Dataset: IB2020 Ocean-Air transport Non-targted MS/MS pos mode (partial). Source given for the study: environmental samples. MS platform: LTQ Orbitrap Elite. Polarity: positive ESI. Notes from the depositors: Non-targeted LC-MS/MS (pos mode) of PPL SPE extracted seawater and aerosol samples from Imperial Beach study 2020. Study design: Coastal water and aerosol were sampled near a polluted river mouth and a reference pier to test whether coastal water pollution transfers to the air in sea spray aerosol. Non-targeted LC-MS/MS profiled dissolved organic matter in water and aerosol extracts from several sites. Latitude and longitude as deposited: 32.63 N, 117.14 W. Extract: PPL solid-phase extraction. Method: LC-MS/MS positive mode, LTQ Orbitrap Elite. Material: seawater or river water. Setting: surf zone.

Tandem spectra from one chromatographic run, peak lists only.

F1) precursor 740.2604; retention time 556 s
strong (>30%): 574.3719 576.3831 575.3752
medium (5-30%): 577.3884 400.2324 578.3937 440.2632 612.3472
weak (<5%): 190.1070

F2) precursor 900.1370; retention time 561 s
strong (>30%): 572.3564 574.3719
medium (5-30%): 132.1015 400.2320 573.3606 192.1225 736.2427 575.3757 576.3882 608.3312 320.1694 610.3483 738.2605 494.3096 248.1486
weak (<5%): 440.2631 190.1069 104.1066 360.2003

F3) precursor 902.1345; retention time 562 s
strong (>30%): 574.3704 572.3558
medium (5-30%): 576.3820 400.2315 573.3608 132.1013 575.3752 738.2498 610.3383 494.3082 320.1696 190.1070 440.2628 192.1225 360.1992 608.3327
weak (<5%): 740.2567 736.2421 520.3232 612.3467

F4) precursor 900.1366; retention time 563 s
strong (>30%): 572.3554 574.3714
medium (5-30%): 400.2325 736.2412 576.3887 608.3343 738.2581 494.3090 610.3517 190.1056 320.1704 132.1018
weak (<5%): 573.3646 360.2017 440.2614

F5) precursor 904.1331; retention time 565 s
strong (>30%): 574.3680 572.3560 576.3789
medium (5-30%): 612.3420 400.2318 738.2427 132.1013 740.2545 610.3305 320.1682 190.1069 494.3104
weak (<5%): 264.1429 578.3935

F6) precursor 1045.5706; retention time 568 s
strong (>30%): 1013.5389
medium (5-30%): 1045.5610 995.5217 771.4122
weak (<5%): 925.9881 157.1010 216.8319 503.7337 125.8765 462.0613 797.2935 72.0135 310.1429 172.9159 226.7594

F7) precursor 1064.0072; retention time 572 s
strong (>30%): 572.3561 574.3698
medium (5-30%): 570.3405 736.2435 608.3310 132.1015 571.3481 738.2473 190.1066 320.1693 573.3625 610.3324 734.2347 492.2932 440.2640 400.2314
weak (<5%): 518.3135 494.3080 606.3162

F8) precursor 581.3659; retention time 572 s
strong (>30%): 184.0728 581.3709
medium (5-30%): 185.0764

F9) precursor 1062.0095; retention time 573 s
strong (>30%): 572.3551 570.3388
medium (5-30%): 574.3709 736.2418 608.3320 190.1066 734.2278 132.1012 571.3496 606.3158 320.1689 440.2619 494.3089 492.2932 573.3653
weak (<5%): 400.2327 464.2598

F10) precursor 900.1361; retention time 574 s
strong (>30%): 574.3715 572.3555
medium (5-30%): 736.2452 608.3333 190.1068 494.3102 576.3871 400.2327 610.3492 184.0719 738.2659 320.1695 573.3635
weak (<5%): 132.1017 104.1067 464.2625 466.2757 264.1443

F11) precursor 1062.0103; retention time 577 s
strong (>30%): 572.3553 570.3398
medium (5-30%): 574.3710 736.2422 608.3322 190.1065 571.3483 320.1694 734.2288 400.2314 606.3145 573.3633 494.3117 132.1008
weak (<5%): 738.2498 464.2593 506.3050 610.3387

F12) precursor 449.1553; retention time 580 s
strong (>30%): 426.1379 421.1326 444.1488
medium (5-30%): 403.1222 449.1532 408.1270 321.2037

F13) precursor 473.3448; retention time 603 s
strong (>30%): 473.3423
weak (<5%): 455.2748

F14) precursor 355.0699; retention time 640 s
strong (>30%): 91.0568 285.0088 303.0192 198.9639 268.9768
medium (5-30%): 311.0891 286.9883 242.9542 114.0728 73.0468 95.0854

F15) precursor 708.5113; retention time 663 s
strong (>30%): 495.2633 551.3257 607.3878
medium (5-30%): 439.2008 663.4533

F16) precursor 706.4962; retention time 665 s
strong (>30%): 495.2635 551.3262
medium (5-30%): 607.3870 454.2210 580.3569 453.2153 439.2013 327.0777 328.0799 184.0736 481.7253 117.9677 71.0851 290.8266 89.8724 194.8843
weak (<5%): 119.8829 202.8226 89.0840 342.2265 369.3589

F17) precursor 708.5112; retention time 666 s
strong (>30%): 551.3252 495.2629 607.3878
medium (5-30%): 498.3767 439.2007 227.1994 446.3491 472.3601 236.1496

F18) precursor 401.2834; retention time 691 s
strong (>30%): 401.2824
medium (5-30%): 201.1108 261.1252 385.2470
weak (<5%): 386.2527 275.1408 366.4000 161.9628 299.1758 126.0602 263.1404 297.0704 201.2390 51.0343 56.8974 68.8814 61.0230

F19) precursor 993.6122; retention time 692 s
strong (>30%): 993.6096
medium (5-30%): 481.2695 535.3168 313.2343 122.1604 267.2849 945.4397 528.3393 950.5215 90.0498 267.0978 73.0517 722.4270 73.0617
weak (<5%): 348.8841 508.2906 267.3076 433.9288 153.8524 105.9767 436.2977

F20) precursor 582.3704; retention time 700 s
strong (>30%): 537.3106 467.2326 538.3140
medium (5-30%): 397.1548 468.2360
weak (<5%): 398.1577

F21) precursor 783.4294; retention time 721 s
strong (>30%): 555.2194 783.4272
medium (5-30%): 556.2226 270.9854 273.1797
weak (<5%): 329.0271

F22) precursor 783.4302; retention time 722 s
strong (>30%): 555.2187 783.4266
medium (5-30%): 556.2220 270.9850 273.1789
weak (<5%): 329.0266

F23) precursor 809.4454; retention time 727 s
strong (>30%): 555.2191 809.4419 581.2352
medium (5-30%): 270.9851 299.1949 329.0271 273.1784
weak (<5%): 288.9960 556.2200

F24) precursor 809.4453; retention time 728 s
strong (>30%): 555.2188 809.4413 581.2338
medium (5-30%): 270.9846 329.0265 299.1944 556.2211 273.1785 582.2401

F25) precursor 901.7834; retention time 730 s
strong (>30%): 605.5093 323.2547 601.5141 901.7795
medium (5-30%): 783.4302 319.2602 555.2192 785.4199

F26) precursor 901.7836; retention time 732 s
strong (>30%): 605.5086 323.2547 601.5143 901.7817
medium (5-30%): 319.2603 783.4042 305.2431
weak (<5%): 555.2139

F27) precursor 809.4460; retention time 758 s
strong (>30%): 555.2191 809.4424 581.2349
medium (5-30%): 270.9850 329.0254 299.1948 273.1785 583.2451 288.9959 553.1985

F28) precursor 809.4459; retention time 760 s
strong (>30%): 555.2188 809.4417 581.2347
medium (5-30%): 270.9850 273.1789 329.0266 299.1947 583.2514
weak (<5%): 553.2000 288.9942

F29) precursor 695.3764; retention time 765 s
strong (>30%): 659.3973 657.3988
medium (5-30%): 645.3760 621.4169 422.3472 272.0792 623.4235 353.1389 172.9152 687.5447 583.3134 252.0310 616.2350 263.1515 345.4279 55.9149 90.8868 123.1579
weak (<5%): 66.9873

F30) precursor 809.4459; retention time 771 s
strong (>30%): 555.2186 809.4413 581.2341
medium (5-30%): 270.9844 329.0258 299.1951 273.1802
weak (<5%): 288.9958 230.9932

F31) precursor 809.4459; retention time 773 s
strong (>30%): 809.4412 555.2186 581.2344
medium (5-30%): 270.9847 273.1807 299.1944 329.0276 583.2480 206.0652
weak (<5%): 772.1433

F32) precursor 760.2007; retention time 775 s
strong (>30%): 355.0687 299.0606 223.0632 359.0273
medium (5-30%): 285.0085 91.0566 225.0433 373.0819 281.0512 268.9777 303.0204 114.0734 429.0883 692.9686 167.0559 227.0221 744.9384 66.9059 565.2974
weak (<5%): 92.0857 151.0781 371.0997 150.1272 286.9897 299.9846 83.0626 381.1816 56.0080 289.2508 108.0882 692.8588 185.2007 156.9055 66.9691 77.9460 58.0558

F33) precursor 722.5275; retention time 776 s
strong (>30%): 537.3108
medium (5-30%): 607.3883 467.2327

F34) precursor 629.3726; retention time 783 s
strong (>30%): 629.3703

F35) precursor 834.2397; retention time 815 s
strong (>30%): 299.0606 239.0940 355.0684 167.0547 357.0662 359.0262 301.0587 300.0604 91.0568 356.0680
medium (5-30%): 240.0948 360.0272 241.0917 225.0422 361.0270 285.0092 373.0786 344.9753 221.0836 375.0777 374.0789 303.0188 287.0073 149.0443 420.9911 417.0331 268.9772 227.0408 346.9742 305.0189 168.0555 415.0349 227.0199 781.8920 281.0514 226.0433

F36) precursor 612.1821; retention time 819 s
strong (>30%): 357.0666 355.0685 239.0940 91.0568 299.0605 356.0692 167.0547 301.0583
medium (5-30%): 241.0910 420.9923 285.0081 375.0771 240.0945 300.0614 287.0094 114.0728 303.0186 373.0780 149.0442 305.0174 417.0332 221.0836 286.0088 268.9772 346.9715 270.9743 304.0198 169.0511 374.0797 419.9926 344.9737 418.9940
weak (<5%): 288.9854 168.0551 223.0803 225.0425

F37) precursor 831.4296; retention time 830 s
strong (>30%): 555.2188 603.2185 831.4280
medium (5-30%): 270.9840 321.1796 329.0259 273.1802 288.9956 677.9668 214.0618
weak (<5%): 548.1920 173.8311 146.1670 350.4124 230.9915 320.6648 209.2245 289.2944 427.7116 448.0146

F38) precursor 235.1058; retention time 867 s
strong (>30%): 235.1042 151.0383
medium (5-30%): 111.0530
weak (<5%): 189.1266 217.1204 207.0524 175.0737 189.0890 217.0842 175.1103 161.0953 207.0997 147.0790 131.9732

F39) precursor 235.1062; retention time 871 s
strong (>30%): 235.1064 151.0384
medium (5-30%): 111.0531
weak (<5%): 217.1215 175.0747 175.1120 189.1271 179.1066 189.0914 207.0537 217.0859 133.1011 193.1216 161.0956

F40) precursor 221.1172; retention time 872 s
strong (>30%): 221.1147
medium (5-30%): 179.1061 165.0541 203.1057 161.0952 175.1100 203.0703 193.1218 161.0590
weak (<5%): 193.0857 175.0743 203.1430 189.0536 135.0804 189.0904 161.1322 137.0589 179.0698 120.9805 193.1005 175.1489 177.0904 151.1109 103.0296 128.8305 72.0974 52.0779 157.0987 123.0435
